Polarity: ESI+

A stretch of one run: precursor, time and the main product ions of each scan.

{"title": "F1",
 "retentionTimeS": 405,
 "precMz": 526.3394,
 "ms2": [[89.0589, 5], [109.0941, 5], [118.0938, 5], [133.0901, 9], [175.1441, 4], [177.0941, 7], [177.1168, 13], [203.1691, 5], [213.0047, 7], [221.1556, 7], [232.1214, 4], [238.1241, 5], [315.2903, 4], [323.7257, 6], [325.2033, 5], [327.2006, 6], [349.1882, 5], [352.1286, 5], [443.3270, 5], [447.2149, 4], [465.3828, 4], [477.2770, 4], [492.3747, 4], [495.2736, 5], [514.9044, 5], [523.3322, 6], [524.3748, 14], [526.3441, 100]]}

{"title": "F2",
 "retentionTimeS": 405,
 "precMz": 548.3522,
 "ms2": [[89.0503, 5], [89.0618, 9], [97.1065, 6], [107.0903, 5], [171.1109, 5], [199.1253, 5], [227.1294, 5], [233.0221, 6], [243.1499, 5], [274.0853, 4], [285.1040, 6], [339.2905, 4], [347.2094, 4], [364.6687, 6], [395.6953, 6], [399.0512, 4], [439.3018, 4], [445.2358, 5], [487.5056, 5], [505.3301, 4], [524.3081, 4], [525.3261, 6], [544.4181, 5], [545.3434, 13], [545.4007, 45], [546.3640, 6], [546.4120, 15], [548.3525, 100]]}

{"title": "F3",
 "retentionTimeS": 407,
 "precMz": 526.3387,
 "ms2": [[87.0808, 7], [122.1065, 7], [133.0852, 16], [139.1105, 6], [183.2175, 6], [189.1246, 6], [213.2274, 5], [228.1742, 5], [242.2462, 6], [243.1515, 6], [246.1130, 6], [315.2916, 5], [327.2079, 6], [333.1848, 10], [335.1837, 6], [372.2596, 6], [395.2171, 6], [417.2456, 7], [434.4917, 6], [451.2111, 5], [469.2207, 5], [471.0564, 6], [472.2885, 5], [509.3693, 5], [509.4034, 10], [523.2549, 6], [524.3420, 10], [526.3444, 100]]}

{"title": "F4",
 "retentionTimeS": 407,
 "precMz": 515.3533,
 "ms2": [[85.1007, 4], [89.0590, 10], [97.0979, 5], [122.1052, 4], [177.1058, 4], [191.1771, 5], [213.2211, 4], [220.9384, 5], [241.2187, 8], [245.0664, 4], [257.2432, 5], [315.2945, 8], [331.1772, 4], [347.1999, 5], [373.2299, 4], [375.1978, 7], [393.1973, 4], [402.7419, 4], [403.1523, 4], [424.2410, 5], [439.2174, 5], [477.3324, 4], [490.3214, 5], [490.7978, 8], [498.4119, 4], [507.8771, 8], [513.3363, 6], [515.3583, 100]]}

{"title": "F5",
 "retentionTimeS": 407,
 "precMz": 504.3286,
 "ms2": [[110.0799, 5], [127.1477, 5], [129.0895, 7], [133.0865, 18], [177.1113, 9], [183.1929, 8], [189.0464, 4], [199.1063, 8], [203.0035, 6], [217.1423, 5], [250.1602, 6], [255.1515, 11], [263.1673, 5], [294.1980, 5], [308.1557, 4], [323.0414, 7], [327.2510, 6], [362.2247, 8], [377.2216, 6], [385.1623, 7], [387.1342, 6], [397.2067, 8], [419.2179, 5], [481.2688, 8], [501.3358, 23], [501.3658, 32], [502.3658, 19], [504.3266, 100]]}

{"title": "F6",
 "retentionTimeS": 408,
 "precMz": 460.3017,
 "ms2": [[89.0598, 6], [90.0630, 4], [129.0340, 3], [133.0898, 5], [157.0555, 5], [172.0668, 4], [177.1117, 6], [199.1125, 5], [204.1475, 4], [207.0308, 3], [223.0639, 9], [225.0421, 9], [279.2112, 4], [297.0814, 9], [299.0612, 5], [341.1894, 3], [346.6794, 4], [378.2075, 4], [381.0893, 4], [385.7250, 4], [392.1695, 4], [400.2195, 4], [413.2700, 4], [415.3397, 4], [443.3636, 3], [457.3469, 35], [458.3516, 18], [460.3007, 100]]}

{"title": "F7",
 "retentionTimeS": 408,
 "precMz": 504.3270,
 "ms2": [[85.0659, 3], [87.0469, 3], [89.0600, 7], [102.0709, 6], [113.1341, 3], [133.0851, 14], [251.0790, 3], [263.0382, 3], [269.0433, 4], [295.2191, 3], [306.0896, 4], [309.2223, 4], [351.2940, 4], [359.1844, 3], [377.2119, 3], [385.2257, 3], [395.2009, 3], [398.3551, 3], [399.2227, 3], [399.3068, 3], [459.3002, 4], [481.2634, 3], [491.3035, 4], [492.0418, 5], [501.3220, 8], [501.3778, 30], [502.3844, 20], [504.3285, 100]]}

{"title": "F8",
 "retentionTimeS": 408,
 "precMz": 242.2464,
 "ms2": [[89.9387, 5], [131.0861, 6], [155.9808, 6], [182.0205, 11], [242.2480, 100]]}

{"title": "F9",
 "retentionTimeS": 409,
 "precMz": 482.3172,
 "ms2": [[85.1039, 9], [89.0579, 5], [102.0664, 7], [127.0350, 4], [129.0448, 6], [133.0829, 15], [225.0352, 4], [239.0844, 4], [256.2334, 5], [263.1914, 5], [285.0079, 4], [301.2211, 4], [309.1758, 4], [315.1501, 5], [342.2457, 7], [342.9895, 5], [359.0668, 4], [362.9616, 4], [385.1169, 7], [459.1226, 4], [460.2805, 5], [463.3010, 4], [465.3820, 8], [475.2784, 8], [479.3008, 15], [479.8135, 7], [480.2899, 4], [482.3180, 100]]}

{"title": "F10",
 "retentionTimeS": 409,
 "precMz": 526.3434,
 "ms2": [[83.0866, 4], [87.0445, 6], [87.0904, 4], [146.9258, 3], [183.2047, 5], [195.1391, 6], [209.1215, 5], [271.2611, 4], [277.2114, 3], [298.1779, 4], [324.1086, 4], [372.0450, 4], [415.1898, 5], [417.2302, 3], [425.7237, 4], [440.3637, 5], [441.2270, 4], [443.1504, 5], [467.3254, 4], [481.2918, 4], [486.8674, 7], [497.3184, 4], [515.3542, 3], [523.2789, 4], [523.8170, 5], [523.8480, 5], [524.3468, 8], [526.3417, 100]]}

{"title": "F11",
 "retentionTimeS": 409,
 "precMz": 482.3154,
 "ms2": [[83.0858, 3], [85.1015, 3], [89.0569, 7], [90.0634, 2], [99.1169, 2], [133.0861, 3], [135.0886, 3], [183.2083, 3], [201.1218, 2], [223.0616, 3], [230.1429, 3], [268.9865, 2], [283.1773, 4], [299.0554, 2], [301.1821, 3], [347.1717, 3], [368.1994, 3], [373.2180, 5], [391.2587, 2], [408.4249, 2], [435.3642, 2], [437.6905, 2], [441.0128, 2], [479.3174, 2], [479.3665, 2], [479.7910, 2], [480.2976, 3], [482.3130, 100]]}

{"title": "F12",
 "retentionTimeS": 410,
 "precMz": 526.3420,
 "ms2": [[85.1038, 6], [87.0231, 6], [130.0661, 5], [133.0872, 16], [144.0769, 6], [177.1127, 5], [183.2120, 5], [184.0692, 5], [210.1152, 6], [235.0903, 5], [239.1449, 4], [240.9865, 5], [249.9589, 6], [290.1647, 4], [319.0449, 5], [336.2267, 4], [338.1166, 5], [390.2422, 6], [415.2661, 5], [446.2761, 4], [497.1435, 4], [501.2242, 5], [510.3626, 5], [512.2869, 5], [515.3483, 8], [518.3192, 8], [524.3837, 5], [526.3392, 100]]}

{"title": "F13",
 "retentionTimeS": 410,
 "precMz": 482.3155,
 "ms2": [[85.1096, 2], [95.0828, 2], [99.1162, 3], [111.1286, 2], [151.0982, 2], [151.1092, 2], [164.1079, 3], [167.0520, 2], [169.1922, 2], [177.1099, 3], [210.1369, 2], [223.0615, 3], [249.1200, 2], [279.2112, 2], [297.0769, 2], [299.0643, 5], [313.7011, 2], [315.2876, 2], [329.2494, 2], [330.7444, 2], [347.1967, 2], [361.3071, 2], [373.7239, 3], [384.2098, 2], [384.2515, 2], [457.7764, 2], [479.3119, 2], [482.3151, 100]]}

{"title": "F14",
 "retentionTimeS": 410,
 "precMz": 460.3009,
 "ms2": [[85.1022, 4], [89.0617, 9], [107.0745, 5], [125.0965, 4], [133.0833, 6], [210.1143, 7], [223.0613, 10], [225.0417, 5], [227.0276, 4], [268.0089, 3], [281.2813, 3], [287.1794, 4], [299.0615, 10], [303.1031, 3], [355.2909, 4], [362.2355, 3], [362.7216, 3], [374.2082, 3], [382.2139, 3], [411.2920, 3], [442.3376, 4], [457.2986, 4], [457.3616, 25], [458.1765, 3], [458.2646, 6], [458.3465, 9], [458.4073, 3], [460.3023, 100]]}

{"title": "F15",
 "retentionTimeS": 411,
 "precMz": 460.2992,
 "ms2": [[80.9471, 3], [89.0627, 5], [113.1303, 5], [121.1028, 2], [133.0849, 5], [134.0848, 3], [159.1132, 5], [166.0902, 3], [173.0382, 2], [177.1104, 3], [199.1231, 6], [207.0543, 3], [210.1161, 3], [223.0659, 5], [225.0413, 5], [230.1723, 3], [241.1235, 4], [309.2301, 3], [351.2053, 5], [362.2196, 3], [367.2822, 3], [425.4453, 2], [435.2688, 3], [457.3141, 5], [457.3496, 20], [458.2919, 2], [458.3566, 7], [460.2993, 100]]}

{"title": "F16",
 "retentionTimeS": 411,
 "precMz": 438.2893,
 "ms2": [[87.0508, 3], [89.0599, 8], [127.1360, 2], [137.1406, 4], [148.1128, 2], [163.1103, 3], [166.0923, 4], [167.0782, 3], [188.1057, 4], [195.1226, 3], [209.9799, 3], [221.1453, 3], [253.0668, 3], [266.8859, 2], [267.2522, 4], [272.0101, 4], [287.1984, 3], [309.1937, 4], [335.2030, 3], [340.9016, 2], [351.1867, 3], [400.9129, 3], [406.1964, 3], [419.2546, 2], [435.7792, 3], [436.2927, 3], [438.2884, 100]]}

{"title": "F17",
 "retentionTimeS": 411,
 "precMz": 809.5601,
 "ms2": [[85.1004, 2], [119.0866, 2], [128.9957, 2], [161.1151, 2], [193.0912, 3], [227.0707, 1], [227.1107, 2], [277.0687, 1], [277.1585, 2], [280.1967, 2], [309.2835, 1], [337.0976, 2], [371.2270, 2], [376.0252, 2], [454.3382, 2], [499.3271, 2], [529.6537, 3], [688.3274, 2], [695.3563, 2], [775.9940, 1], [787.4765, 1], [788.5925, 2], [791.4625, 1], [791.5378, 1], [795.7736, 2], [806.4971, 2], [807.5214, 1], [809.5633, 100]]}

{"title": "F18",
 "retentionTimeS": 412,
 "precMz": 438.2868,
 "ms2": [[80.9447, 6], [89.0601, 5], [129.0954, 5], [133.0879, 5], [134.0975, 7], [135.0988, 5], [136.0061, 4], [177.0047, 4], [177.1129, 3], [207.0526, 4], [210.1156, 5], [212.0667, 4], [240.1561, 3], [242.9259, 5], [255.2118, 5], [309.1849, 6], [324.9543, 5], [330.9698, 3], [331.2906, 6], [340.7076, 6], [355.2698, 3], [360.2334, 6], [373.1319, 8], [375.0893, 4], [391.1804, 5], [433.2323, 5], [435.5193, 4], [438.2868, 100]]}

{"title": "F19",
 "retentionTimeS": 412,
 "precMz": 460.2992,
 "ms2": [[89.0635, 9], [95.0997, 7], [107.0865, 4], [109.1018, 3], [138.1326, 3], [142.0950, 3], [146.0926, 4], [153.0899, 3], [177.1073, 4], [210.9740, 3], [221.1386, 7], [243.1272, 3], [243.1433, 4], [257.1865, 3], [284.9917, 3], [318.1995, 7], [322.2426, 3], [351.1940, 5], [352.1967, 4], [433.2548, 3], [436.7448, 4], [439.3542, 3], [441.3408, 4], [457.3455, 7], [457.7000, 3], [458.3588, 9], [458.7948, 8], [460.2995, 100]]}

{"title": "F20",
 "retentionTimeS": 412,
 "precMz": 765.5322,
 "ms2": [[117.0923, 1], [137.1383, 1], [145.1022, 1], [169.1009, 1], [206.1075, 2], [217.1545, 1], [239.0818, 1], [245.0743, 2], [259.0719, 1], [263.1733, 2], [266.9432, 2], [279.1569, 1], [290.0952, 1], [316.9398, 1], [343.0849, 1], [352.2616, 1], [366.9796, 1], [405.0536, 2], [512.7774, 1], [522.9962, 1], [544.9959, 2], [620.2758, 1], [660.8822, 2], [713.3939, 2], [759.0734, 1], [761.5255, 2], [763.5032, 2], [765.5374, 100]]}

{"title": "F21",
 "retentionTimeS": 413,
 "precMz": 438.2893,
 "ms2": [[85.1023, 4], [89.0602, 4], [133.0847, 7], [155.1040, 8], [164.9676, 3], [169.0524, 3], [177.1248, 3], [188.0652, 4], [197.0512, 4], [251.0692, 3], [252.0819, 3], [289.2139, 4], [293.1064, 4], [301.7810, 3], [322.1273, 3], [327.0502, 3], [328.9843, 3], [329.1586, 4], [340.7124, 4], [392.9009, 3], [395.3195, 4], [405.2645, 3], [405.9324, 3], [418.8298, 3], [435.2755, 4], [435.7796, 4], [436.1969, 4], [438.2894, 100]]}

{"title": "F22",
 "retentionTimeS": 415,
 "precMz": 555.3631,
 "ms2": [[85.0817, 5], [87.0490, 5], [89.0614, 3], [111.1122, 3], [133.0871, 4], [184.0690, 3], [210.1302, 6], [219.0146, 4], [239.1380, 5], [257.0451, 3], [261.1377, 3], [286.2135, 5], [287.8951, 4], [327.2034, 3], [328.1748, 5], [353.3122, 3], [368.9321, 4], [392.2477, 3], [443.9955, 4], [499.4067, 3], [510.9271, 4], [525.2847, 3], [526.3478, 9], [534.3348, 3], [544.8599, 3], [552.3154, 4], [553.3665, 9], [555.3640, 100]]}

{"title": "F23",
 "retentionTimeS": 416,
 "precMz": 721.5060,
 "ms2": [[89.0572, 1], [165.0645, 1], [184.0758, 1], [227.1277, 1], [287.0833, 1], [290.1256, 1], [295.2302, 1], [369.2736, 1], [389.0458, 1], [408.8051, 1], [488.8077, 1], [527.2819, 1], [544.3397, 1], [566.2448, 1], [620.3281, 1], [647.4218, 1], [673.4562, 1], [691.4547, 1], [708.3383, 1], [717.5419, 1], [718.5671, 1], [719.0590, 1], [719.6447, 1], [721.5065, 100]]}

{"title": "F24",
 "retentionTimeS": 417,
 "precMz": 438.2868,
 "ms2": [[80.0559, 3], [89.0602, 5], [102.0665, 3], [107.0718, 2], [113.1295, 2], [116.9861, 3], [124.0791, 3], [147.1184, 2], [177.1098, 4], [183.1127, 2], [186.1143, 3], [189.1628, 2], [199.1223, 5], [221.1357, 3], [252.0744, 2], [265.1646, 2], [284.0600, 3], [329.1912, 2], [378.2613, 2], [382.2084, 2], [382.3755, 2], [383.1364, 2], [413.2673, 2], [416.2477, 2], [422.9255, 2], [435.2943, 3], [435.7793, 6], [438.2881, 100]]}

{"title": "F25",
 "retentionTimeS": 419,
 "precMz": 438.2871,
 "ms2": [[124.0787, 2], [133.1017, 4], [146.0910, 3], [167.1377, 2], [177.0932, 3], [177.1184, 5], [182.0431, 1], [183.2128, 1], [190.1173, 2], [203.1791, 1], [217.1650, 1], [277.0755, 1], [279.1174, 2], [282.1274, 2], [289.1789, 2], [294.1675, 1], [311.0365, 1], [329.1857, 1], [329.6941, 2], [355.1749, 1], [362.1304, 2], [389.6837, 1], [410.2201, 1], [435.2922, 2], [435.7722, 2], [436.2777, 3], [438.2879, 100]]}

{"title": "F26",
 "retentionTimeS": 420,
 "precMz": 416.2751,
 "ms2": [[89.0616, 5], [95.0500, 4], [133.0842, 5], [150.8575, 5], [188.1043, 4], [234.0688, 4], [239.1333, 3], [257.0719, 4], [281.6881, 5], [307.1102, 4], [322.3483, 4], [353.2145, 4], [355.2118, 3], [373.2895, 4], [413.3109, 7], [413.7633, 5], [414.2642, 8], [414.3224, 3], [414.4282, 4], [416.2740, 100]]}

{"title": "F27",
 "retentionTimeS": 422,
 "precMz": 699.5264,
 "ms2": [[89.0608, 20], [101.0622, 10], [117.0889, 8], [133.0869, 86], [134.0852, 21], [177.1117, 16], [221.1315, 14], [241.1585, 9], [242.2579, 14], [243.1511, 8], [265.1654, 12], [283.1912, 9], [283.2668, 20], [285.2757, 11], [309.2817, 9], [327.2046, 8], [329.3002, 9], [330.3150, 15], [353.2315, 10], [479.4608, 8], [492.9534, 8], [499.3083, 12], [503.3041, 19], [548.6604, 7], [569.4428, 8], [581.4646, 9], [695.9517, 14], [699.5287, 100]]}

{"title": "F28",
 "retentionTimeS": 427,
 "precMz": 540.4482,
 "ms2": [[85.0984, 13], [89.0587, 42], [91.0765, 12], [113.1372, 22], [133.0858, 58], [173.0358, 10], [175.0990, 9], [177.1145, 40], [221.1408, 20], [239.1669, 9], [243.1464, 11], [285.2760, 10], [301.1647, 9], [327.2034, 11], [329.3106, 10], [330.3043, 12], [349.1920, 13], [429.0049, 9], [435.3665, 13], [457.0211, 9], [479.3542, 16], [479.3964, 14], [480.3897, 12], [523.4175, 100], [524.4297, 28], [538.3264, 9], [538.4196, 10], [540.4405, 81]]}

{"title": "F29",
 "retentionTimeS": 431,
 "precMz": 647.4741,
 "ms2": [[119.0849, 3], [133.0865, 3], [145.1030, 2], [168.9534, 3], [177.1107, 2], [184.0742, 4], [216.0471, 2], [227.2070, 2], [248.9544, 2], [304.2161, 2], [305.1611, 2], [364.6765, 3], [409.0359, 2], [409.3026, 3], [481.8059, 2], [484.3243, 2], [506.8347, 2], [577.1985, 2], [594.7299, 2], [618.0497, 2], [627.0580, 2], [627.2210, 3], [644.0171, 4], [644.4023, 4], [645.0188, 2], [645.3903, 2], [645.4373, 2], [647.4672, 100]]}

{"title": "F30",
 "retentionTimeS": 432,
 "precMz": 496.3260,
 "ms2": [[85.0996, 7], [86.1036, 7], [89.0671, 8], [129.0920, 6], [133.0891, 12], [153.0612, 7], [171.1252, 7], [177.1064, 7], [184.0702, 7], [184.2164, 4], [203.0378, 4], [207.0446, 7], [217.1246, 7], [227.1193, 9], [227.2235, 5], [261.2277, 4], [283.2557, 5], [284.1713, 6], [313.2716, 7], [317.8150, 4], [380.9090, 4], [414.9756, 6], [436.3704, 5], [479.3941, 11], [491.2451, 7], [493.3207, 10], [494.3904, 5], [496.3290, 100]]}

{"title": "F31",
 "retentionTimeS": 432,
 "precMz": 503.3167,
 "ms2": [[85.1015, 2], [174.1049, 3], [179.9802, 2], [283.2707, 3], [327.2660, 2], [333.1411, 3], [339.7042, 2], [418.9913, 2], [436.6976, 4], [496.8242, 2], [498.9529, 2], [500.3708, 3], [501.3760, 100]]}

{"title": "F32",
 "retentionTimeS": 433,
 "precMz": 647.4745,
 "ms2": [[105.0928, 2], [123.0764, 2], [130.9989, 2], [131.0706, 2], [147.1169, 2], [213.2112, 2], [228.0581, 4], [229.1494, 2], [275.1979, 2], [337.2464, 2], [344.3026, 2], [364.9573, 2], [389.2005, 2], [413.2849, 2], [484.3439, 2], [487.3484, 2], [493.3344, 2], [540.4543, 2], [570.3522, 3], [585.3987, 2], [604.0027, 2], [613.4386, 3], [624.3518, 2], [627.3549, 2], [644.0031, 5], [644.5085, 2], [645.0138, 4], [647.4688, 100]]}

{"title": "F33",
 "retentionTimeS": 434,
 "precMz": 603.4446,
 "ms2": [[99.1153, 2], [133.0875, 2], [164.9499, 2], [171.1094, 1], [173.0677, 2], [173.1311, 1], [177.0992, 1], [183.2131, 2], [185.0894, 2], [185.7841, 2], [186.1235, 2], [250.1710, 1], [311.2325, 1], [327.2061, 2], [385.2515, 2], [386.3129, 1], [387.1773, 2], [398.7601, 2], [438.7247, 2], [503.3076, 1], [525.4456, 2], [526.3162, 2], [542.9753, 1], [565.2427, 2], [596.9976, 1], [601.4256, 5], [601.5640, 1], [603.4470, 100]]}

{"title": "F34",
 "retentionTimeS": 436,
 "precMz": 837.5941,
 "ms2": [[130.0789, 4], [148.1193, 3], [177.1646, 4], [184.0688, 4], [247.0974, 4], [255.2292, 4], [316.9858, 4], [399.2570, 4], [437.2197, 5], [455.2607, 6], [505.8552, 5], [515.2582, 4], [572.2110, 5], [622.4301, 4], [654.5359, 5], [666.4228, 4], [701.4543, 4], [706.7585, 4], [710.3042, 6], [741.3539, 4], [769.8148, 7], [779.5523, 5], [780.6299, 5], [815.1343, 5], [825.5510, 4], [833.5466, 5], [834.5289, 4], [837.5944, 100]]}

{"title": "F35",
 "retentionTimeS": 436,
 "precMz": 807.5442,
 "ms2": [[95.0876, 3], [133.0831, 3], [172.1049, 3], [184.0704, 11], [227.1725, 4], [302.8665, 3], [325.1888, 3], [383.2577, 3], [403.3068, 3], [404.0524, 4], [409.3530, 3], [420.9131, 4], [432.1732, 4], [492.3354, 5], [519.3138, 4], [547.2269, 3], [625.5039, 4], [627.4628, 3], [689.1048, 4], [695.1160, 3], [705.0401, 3], [716.8040, 3], [736.5378, 3], [787.5820, 3], [791.4247, 4], [792.4340, 3], [805.4750, 4], [807.5434, 100]]}

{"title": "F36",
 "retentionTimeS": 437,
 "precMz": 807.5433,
 "ms2": [[97.0621, 4], [165.0032, 3], [207.1416, 3], [213.9973, 4], [238.9187, 4], [265.1523, 3], [285.2776, 3], [325.1140, 5], [434.3258, 5], [495.0269, 4], [499.2636, 4], [545.3793, 4], [612.1783, 3], [649.0060, 3], [677.2357, 4], [745.9374, 5], [768.1474, 3], [770.4076, 3], [775.9007, 3], [789.4522, 3], [791.5621, 3], [804.0115, 3], [804.5066, 8], [805.0141, 5], [805.3768, 3], [805.5596, 3], [805.8408, 5], [807.5494, 100]]}

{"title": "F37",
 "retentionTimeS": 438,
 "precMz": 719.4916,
 "ms2": [[131.0624, 3], [174.9741, 2], [177.1090, 2], [181.0504, 2], [227.0853, 2], [241.1570, 2], [255.0709, 2], [256.8847, 2], [285.2683, 2], [329.0901, 2], [387.1801, 2], [387.2838, 2], [409.0171, 3], [418.8269, 2], [463.2554, 4], [463.2929, 2], [479.2820, 2], [511.3411, 2], [534.2908, 2], [543.0233, 2], [603.4181, 4], [628.4088, 2], [632.4594, 2], [673.4314, 3], [699.2686, 2], [702.5577, 2], [717.4939, 2], [719.4958, 100]]}

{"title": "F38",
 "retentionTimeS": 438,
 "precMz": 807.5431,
 "ms2": [[83.0832, 3], [163.1672, 6], [174.0154, 4], [184.0757, 14], [207.9983, 3], [225.1302, 4], [231.1012, 4], [251.1340, 4], [256.8231, 4], [271.1834, 5], [277.1569, 4], [328.2974, 4], [355.2128, 6], [382.9799, 4], [460.9051, 4], [463.9762, 4], [473.3383, 4], [496.3416, 4], [570.0303, 4], [594.0136, 5], [644.0250, 4], [659.3626, 5], [673.2726, 5], [693.4578, 4], [731.3688, 4], [804.9902, 7], [805.5777, 6], [807.5403, 100]]}

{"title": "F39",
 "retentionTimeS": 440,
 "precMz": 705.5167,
 "ms2": [[85.1002, 5], [133.1117, 4], [135.0806, 4], [163.1416, 4], [205.1166, 5], [305.1439, 6], [339.1624, 5], [398.2482, 4], [405.0986, 5], [415.3346, 4], [421.2583, 3], [422.1088, 4], [424.2466, 4], [466.2137, 4], [495.3557, 5], [506.3064, 6], [545.3694, 4], [591.3868, 4], [603.0237, 5], [606.5470, 4], [640.9719, 5], [644.0133, 9], [647.4555, 5], [669.3109, 6], [670.2480, 5], [701.9604, 7], [702.4667, 9], [705.5123, 100]]}

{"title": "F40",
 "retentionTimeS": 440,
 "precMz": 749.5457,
 "ms2": [[145.0147, 4], [177.1662, 5], [212.0841, 4], [221.1380, 7], [233.0375, 4], [256.8218, 5], [261.0685, 4], [262.0228, 4], [271.2707, 4], [275.1992, 4], [311.2904, 4], [366.9533, 3], [403.0760, 6], [422.2587, 5], [434.3117, 3], [525.3580, 5], [529.2753, 5], [545.7479, 4], [557.2268, 5], [709.3887, 8], [711.0628, 3], [714.8825, 4], [723.5873, 4], [729.3251, 4], [747.4113, 4], [747.4542, 5], [747.7124, 5], [749.5386, 100]]}

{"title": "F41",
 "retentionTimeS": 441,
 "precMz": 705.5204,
 "ms2": [[102.0671, 4], [135.0416, 3], [155.0968, 7], [169.0274, 4], [177.1095, 4], [207.9946, 4], [227.0408, 4], [238.9704, 3], [244.2163, 3], [246.1453, 5], [258.8225, 3], [266.1532, 7], [276.1600, 5], [387.2814, 3], [425.3501, 3], [445.3652, 3], [484.1620, 3], [520.1019, 3], [585.4436, 4], [644.0025, 7], [679.9372, 4], [698.1035, 5], [701.9527, 8], [702.3934, 4], [702.4987, 3], [703.0212, 6], [703.4567, 3], [705.5153, 100]]}

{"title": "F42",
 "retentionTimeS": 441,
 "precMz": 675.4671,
 "ms2": [[87.0451, 2], [103.0727, 1], [133.0857, 1], [145.0973, 1], [175.1395, 1], [184.0716, 2], [241.2547, 2], [248.1943, 2], [251.1273, 1], [269.1769, 2], [292.1982, 2], [353.8979, 2], [368.2035, 1], [375.3039, 1], [384.1959, 1], [419.2205, 2], [438.4077, 2], [462.1092, 1], [477.0137, 1], [518.3151, 1], [563.3328, 1], [646.1798, 1], [672.4454, 2], [672.9446, 3], [673.4326, 2], [673.4534, 3], [673.9471, 1], [675.4679, 100]]}

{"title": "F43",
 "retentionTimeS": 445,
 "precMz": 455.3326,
 "ms2": [[109.1010, 3], [178.0764, 2], [262.2021, 2], [327.3115, 2], [339.2322, 3], [351.3133, 3], [354.9984, 2], [376.3000, 2], [405.3202, 2], [409.2162, 2], [431.2813, 3], [452.3004, 6], [452.8051, 16], [453.2902, 2], [453.3648, 4], [455.3359, 100]]}

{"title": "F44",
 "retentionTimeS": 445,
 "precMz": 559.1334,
 "ms2": [[113.1281, 11], [177.1242, 9], [226.0479, 5], [227.0377, 12], [242.2531, 6], [243.0118, 8], [284.1588, 9], [286.0258, 5], [299.2483, 6], [301.0668, 7], [301.2080, 6], [323.0593, 8], [358.0458, 7], [373.0932, 7], [379.3349, 6], [449.0244, 5], [471.3249, 8], [499.0065, 7], [499.3661, 9], [500.3626, 6], [538.2764, 6], [539.3689, 8], [540.0867, 6], [556.3336, 10], [557.3411, 13], [557.3987, 12], [559.1276, 100]]}

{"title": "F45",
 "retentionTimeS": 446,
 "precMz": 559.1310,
 "ms2": [[96.0508, 5], [113.1326, 6], [168.9908, 4], [181.1227, 5], [199.0022, 4], [199.1229, 7], [223.0911, 5], [225.0536, 9], [227.0443, 4], [233.1240, 6], [269.1039, 4], [271.0518, 5], [271.2623, 4], [284.0501, 4], [287.0219, 5], [299.0801, 4], [341.2969, 4], [357.0803, 9], [373.1063, 5], [376.1103, 4], [383.2143, 5], [389.3068, 4], [542.9666, 5], [553.7853, 6], [556.3742, 4], [557.3487, 8], [557.3846, 6], [559.1339, 100]]}

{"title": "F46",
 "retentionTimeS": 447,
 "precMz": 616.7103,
 "ms2": [[155.0888, 5], [188.1042, 6], [243.9385, 10], [245.9360, 17], [246.9230, 6], [248.9087, 5], [269.9377, 8], [274.9240, 7], [285.9472, 8], [288.9438, 5], [289.9476, 7], [311.2958, 20], [312.2984, 5], [329.9603, 5], [331.9500, 9], [333.9417, 5], [351.9673, 6], [393.9662, 7], [475.9952, 5], [477.9901, 9], [540.0065, 14], [558.0154, 9], [613.4033, 10], [613.9006, 7], [614.4041, 7], [614.9084, 7], [615.0490, 13], [616.7103, 100]]}

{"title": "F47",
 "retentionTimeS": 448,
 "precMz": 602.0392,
 "ms2": [[85.1085, 6], [89.0591, 7], [117.0901, 7], [144.0704, 7], [177.1097, 17], [188.0200, 6], [227.1267, 6], [237.0029, 7], [265.1844, 8], [311.2950, 28], [312.2980, 20], [342.1854, 6], [343.2700, 9], [431.9339, 6], [455.3220, 6], [499.3296, 12], [569.3210, 7], [573.3478, 6], [598.4104, 7], [598.8939, 14], [600.3635, 6], [600.4279, 9], [602.0397, 100]]}

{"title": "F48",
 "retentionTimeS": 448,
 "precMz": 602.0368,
 "ms2": [[80.0535, 4], [85.0990, 4], [89.0440, 3], [89.0609, 4], [97.1022, 3], [133.0870, 3], [177.1055, 3], [188.1079, 3], [200.0981, 3], [232.1277, 5], [254.1418, 6], [296.2299, 3], [302.1894, 3], [309.1763, 3], [311.2975, 11], [311.3232, 5], [312.3016, 8], [341.0284, 3], [392.1936, 3], [485.3029, 3], [509.3358, 4], [582.8347, 4], [587.3524, 3], [595.0488, 3], [598.3961, 3], [599.4116, 3], [599.9196, 4], [602.0353, 100]]}

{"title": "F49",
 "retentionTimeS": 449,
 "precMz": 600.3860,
 "ms2": [[98.9841, 19], [113.1332, 19], [134.0841, 19], [166.0892, 52], [177.1121, 31], [196.0845, 17], [221.1370, 18], [223.0900, 26], [254.1371, 37], [265.1394, 22], [276.1586, 18], [311.2944, 100], [312.3020, 42], [423.2318, 28], [435.2429, 19], [449.7332, 23], [563.8994, 19], [569.3951, 19], [569.8796, 22], [595.0508, 17], [598.3909, 56], [600.3797, 32]]}

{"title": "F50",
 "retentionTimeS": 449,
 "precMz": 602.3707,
 "ms2": [[89.0584, 6], [133.0865, 5], [168.0398, 4], [178.1223, 3], [180.0691, 5], [181.1042, 4], [185.1187, 4], [188.1000, 3], [232.1256, 4], [249.0969, 5], [279.1935, 3], [311.2936, 19], [312.2978, 5], [321.1257, 4], [347.1929, 4], [382.1115, 4], [391.1788, 4], [421.2407, 4], [441.9465, 4], [485.3686, 5], [569.3014, 5], [581.2608, 4], [594.7046, 6], [598.9069, 6], [599.3934, 7], [600.4226, 4], [600.7607, 4], [602.3679, 100]]}

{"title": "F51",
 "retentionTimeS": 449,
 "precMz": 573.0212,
 "ms2": [[133.0859, 4], [155.0991, 5], [166.0909, 8], [177.1119, 17], [188.1058, 16], [232.1296, 5], [236.1526, 4], [243.1214, 5], [305.2476, 4], [311.2928, 21], [336.0899, 5], [368.9089, 4], [377.2205, 7], [388.2776, 4], [401.3127, 5], [459.3066, 4], [471.0892, 5], [496.7504, 4], [533.0793, 5], [556.9094, 5], [569.3986, 4], [569.8737, 6], [570.0215, 5], [570.3823, 9], [570.8676, 7], [571.0082, 4], [571.4028, 6], [573.0200, 100]]}
